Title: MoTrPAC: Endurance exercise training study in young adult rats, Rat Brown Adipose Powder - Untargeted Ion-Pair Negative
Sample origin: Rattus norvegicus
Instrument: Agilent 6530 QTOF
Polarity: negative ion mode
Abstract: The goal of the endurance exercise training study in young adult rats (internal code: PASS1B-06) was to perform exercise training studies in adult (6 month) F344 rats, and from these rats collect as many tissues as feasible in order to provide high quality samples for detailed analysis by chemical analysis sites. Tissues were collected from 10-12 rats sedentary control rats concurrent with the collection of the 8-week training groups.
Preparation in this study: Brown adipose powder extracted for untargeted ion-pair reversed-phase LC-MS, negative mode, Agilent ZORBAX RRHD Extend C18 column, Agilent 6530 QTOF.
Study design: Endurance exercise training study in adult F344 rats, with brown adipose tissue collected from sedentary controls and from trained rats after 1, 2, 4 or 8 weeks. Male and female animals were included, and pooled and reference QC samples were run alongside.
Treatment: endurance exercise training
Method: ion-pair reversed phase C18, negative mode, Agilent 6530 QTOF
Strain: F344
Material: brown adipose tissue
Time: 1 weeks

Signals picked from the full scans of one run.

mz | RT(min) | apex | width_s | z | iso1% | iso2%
783.070 | 6.66 | 4.0e3 | 5 | - | - | -
476.956 | 6.66 | 4.0e3 | 13 | - | - | -
958.975 | 6.66 | 3.6e3 | 9 | - | - | -
583.061 | 6.66 | 3.0e3 | 5 | - | - | -
774.936 | 6.66 | 2.6e3 | 10 | - | - | -
342.028 | 6.66 | 2.6e3 | 14 | - | - | -
964.989 | 6.66 | 2.6e3 | 7 | - | - | -
301.054 | 6.66 | 2.6e3 | 4 | - | - | -
356.953 | 6.66 | 2.5e3 | 8 | - | - | -
597.107 | 6.66 | 2.4e3 | 4 | - | - | -
319.035 | 6.66 | 2.3e3 | 4 | - | - | -
116.929 | 6.67 | 1.0e4 | 8 | - | - | -
361.071 | 6.67 | 1.0e4 | 5 | - | - | -
285.086 | 6.67 | 9.5e3 | 5 | - | - | -
249.055 | 6.67 | 6.6e3 | 5 | - | - | -
130.944 | 6.67 | 5.0e3 | 9 | - | - | -
443.074 | 6.67 | 4.5e3 | 4 | - | - | -
881.038 | 6.67 | 4.3e3 | 5 | - | - | -
599.031 | 6.67 | 4.2e3 | 5 | - | - | -
379.043 | 6.67 | 4.2e3 | 7 | - | - | -
381.008 | 6.67 | 4.0e3 | 13 | - | - | -
561.079 | 6.67 | 3.8e3 | 6 | - | - | -
780.950 | 6.67 | 3.4e3 | 13 | - | - | -
363.065 | 6.67 | 3.3e3 | 6 | - | - | -
605.050 | 6.67 | 3.1e3 | 4 | - | - | -
381.038 | 6.67 | 2.8e3 | 6 | - | - | -
324.086 | 6.67 | 2.7e3 | 5 | - | - | -
1065.082 | 6.67 | 2.5e3 | 6 | - | - | -
507.076 | 6.67 | 2.5e3 | 4 | - | - | -
196.895 | 6.67 | 2.3e3 | 11 | - | - | -
429.025 | 6.67 | 2.2e3 | 6 | - | - | -
385.052 | 6.69 | 1.1e4 | 4 | - | - | -
417.013 | 6.69 | 5.1e3 | 7 | - | - | -
103.040 | 6.69 | 4.8e3 | 5 | - | - | -
423.026 | 6.69 | 4.1e3 | 11 | - | - | -
401.024 | 6.69 | 3.6e3 | 5 | - | - | -
565.024 | 6.69 | 3.0e3 | 7 | - | - | -
461.047 | 6.69 | 2.9e3 | 8 | - | - | -
854.987 | 6.69 | 2.6e3 | 4 | - | - | -
611.144 | 6.69 | 2.6e3 | 18 | - | - | -
